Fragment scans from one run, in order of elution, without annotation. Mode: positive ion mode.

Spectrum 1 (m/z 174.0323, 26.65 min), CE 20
74.882 100
101.500 100
106.021 100
143.256 100
154.746 100

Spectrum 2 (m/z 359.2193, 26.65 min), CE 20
55.054 87
55.934 65
118.034 16
211.938 100
272.954 16
282.969 16
299.291 76

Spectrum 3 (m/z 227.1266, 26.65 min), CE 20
51.022 100
84.864 18
200.914 18
218.091 18

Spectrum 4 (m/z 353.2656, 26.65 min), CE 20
45.033 100
55.017 81
90.094 75
140.915 75
162.833 49
204.067 49
254.877 75

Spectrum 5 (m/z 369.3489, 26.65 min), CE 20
45.032 68
51.024 57
57.070 81
179.018 17
184.103 83
227.123 100
333.274 51

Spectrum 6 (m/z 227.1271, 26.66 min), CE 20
43.018 100
65.753 21
74.846 21
156.385 21
201.271 21
214.596 21

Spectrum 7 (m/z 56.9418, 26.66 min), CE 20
51.564 100

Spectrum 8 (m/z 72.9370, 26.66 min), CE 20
40.978 13
55.934 100

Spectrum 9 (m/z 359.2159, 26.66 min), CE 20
123.968 28
128.041 100
301.370 28
310.075 28

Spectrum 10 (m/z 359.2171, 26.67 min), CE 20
57.033 91
58.993 10
170.902 10
185.057 10
292.868 10
296.183 10
299.291 42
313.918 10
359.222 100

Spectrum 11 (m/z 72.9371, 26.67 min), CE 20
153.408 100
246.439 100
367.248 100
486.668 100
521.564 100
774.441 100

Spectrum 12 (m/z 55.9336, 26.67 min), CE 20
40.399 56
55.934 100

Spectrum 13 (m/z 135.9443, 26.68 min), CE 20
64.351 100
77.347 100

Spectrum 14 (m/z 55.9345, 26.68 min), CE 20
55.933 100

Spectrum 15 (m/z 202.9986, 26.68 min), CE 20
55.994 53
60.370 12
84.960 100
103.638 12
114.984 53

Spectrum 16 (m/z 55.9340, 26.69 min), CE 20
55.937 100

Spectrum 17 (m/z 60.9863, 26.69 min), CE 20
40.194 16
43.984 58
43.994 100

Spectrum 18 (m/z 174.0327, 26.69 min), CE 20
58.460 24
115.056 100
138.664 27

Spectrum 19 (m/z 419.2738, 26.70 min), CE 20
170.020 16
359.217 18
419.271 100

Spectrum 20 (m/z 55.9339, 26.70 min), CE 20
55.934 100

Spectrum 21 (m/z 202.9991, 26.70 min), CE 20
45.106 33
55.529 33
60.089 33
67.412 33
70.677 33
70.957 100
73.285 33
90.747 33

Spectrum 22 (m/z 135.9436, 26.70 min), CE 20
96.382 100
117.990 100

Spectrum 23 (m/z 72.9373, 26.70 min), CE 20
46.119 18
56.925 18
64.202 18
72.939 100

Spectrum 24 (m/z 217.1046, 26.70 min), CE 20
43.017 54
54.948 100
61.028 94
105.905 12
117.936 47
133.996 57
134.059 12
149.961 69
176.980 81

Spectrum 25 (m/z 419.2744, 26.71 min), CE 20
188.071 56
189.878 11
217.862 41
287.788 11
331.936 26
353.813 45
358.827 58
419.275 100

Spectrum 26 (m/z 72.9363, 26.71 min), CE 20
43.030 9
55.934 100

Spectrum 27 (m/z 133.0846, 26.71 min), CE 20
43.983 100
65.791 17
76.300 17
78.254 17
83.848 17

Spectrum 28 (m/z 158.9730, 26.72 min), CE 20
56.942 100
68.993 76
104.072 10
107.111 10
140.024 10
149.974 10

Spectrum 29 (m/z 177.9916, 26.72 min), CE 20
53.039 100
60.987 37
83.032 13

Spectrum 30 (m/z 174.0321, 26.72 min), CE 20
42.234 15
56.964 100
153.548 15

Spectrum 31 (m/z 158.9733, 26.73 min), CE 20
41.647 12
55.933 100
56.941 42
60.805 12
105.336 12
137.241 12

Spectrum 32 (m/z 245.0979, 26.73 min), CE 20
43.053 100
91.631 13
103.604 13

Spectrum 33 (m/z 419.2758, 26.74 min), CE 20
205.181 14
206.818 42
262.972 32
267.002 66
291.005 14
316.964 23
324.131 66
337.884 14
419.271 100

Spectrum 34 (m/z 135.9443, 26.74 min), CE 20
45.575 100
47.497 100
91.715 100
102.712 100
122.429 100

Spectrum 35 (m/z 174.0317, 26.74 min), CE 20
96.546 21
131.239 21
138.949 100

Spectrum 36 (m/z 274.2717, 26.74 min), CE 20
154.954 54
158.977 67
252.959 75
255.250 71
256.261 57
274.270 100

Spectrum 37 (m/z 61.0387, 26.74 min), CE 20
43.983 100

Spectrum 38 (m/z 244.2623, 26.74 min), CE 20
43.056 66
54.896 22
167.142 95
178.816 22
224.855 100

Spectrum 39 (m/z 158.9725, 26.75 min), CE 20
55.932 100
56.966 33
69.087 33
102.516 33

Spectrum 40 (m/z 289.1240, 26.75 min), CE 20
45.032 100
60.167 21
66.821 21
69.548 21
70.389 21
82.160 74
90.608 21
113.021 21
211.384 21

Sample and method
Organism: Homo sapiens
Acquired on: Bruker TIMS tof MS
Extract: FASP residue (concentrate)
Material: urine
Sample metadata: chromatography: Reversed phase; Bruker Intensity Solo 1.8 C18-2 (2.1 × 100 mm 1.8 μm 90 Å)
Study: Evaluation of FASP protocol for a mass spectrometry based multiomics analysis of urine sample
